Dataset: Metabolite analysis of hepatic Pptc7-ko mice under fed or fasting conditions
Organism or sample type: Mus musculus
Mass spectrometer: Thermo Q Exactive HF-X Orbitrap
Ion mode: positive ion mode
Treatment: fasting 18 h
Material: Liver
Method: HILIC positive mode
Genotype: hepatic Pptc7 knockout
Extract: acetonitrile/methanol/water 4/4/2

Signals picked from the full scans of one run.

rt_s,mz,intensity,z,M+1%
437,450.358,6.1e5,1,30
437,212.095,6.1e5,-,-
437,148.112,5.4e5,-,-
437,440.336,5.1e5,-,-
437,212.118,5.0e5,-,-
437,123.941,4.4e5,-,-
437,162.149,3.8e5,-,-
437,426.928,2.8e5,-,-
437,342.336,2.6e5,-,-
437,134.118,2.6e5,-,-
437,139.915,2.6e5,-,-
437,463.328,2.3e5,-,-
438,120.081,2.7e6,1,9
438,107.967,1.3e6,-,-
438,255.219,1.3e6,2,34
438,172.094,6.9e5,-,-
438,216.120,6.1e5,-,-
438,115.087,4.8e5,-,-
438,302.305,4.3e5,-,-
438,176.128,4.3e5,-,-
438,99.081,3.4e5,-,-
438,97.076,2.9e5,-,-
438,163.123,2.4e5,-,-
438,210.160,2.4e5,-,-
439,129.102,2.8e6,-,-
439,104.107,2.1e6,1,6
439,509.431,1.5e6,1,35
439,454.292,1.2e6,-,-
439,721.507,1.2e6,1,45
439,156.113,1.0e6,-,-
439,447.329,6.9e5,-,-
439,137.107,5.9e5,-,-
439,144.138,5.7e5,-,-
439,236.176,5.1e5,-,-
439,253.239,4.4e5,-,-
439,110.097,3.7e5,-,-
439,101.071,2.9e5,-,-
439,415.361,2.7e5,-,-
439,267.009,2.6e5,-,-
439,170.129,2.4e5,-,-
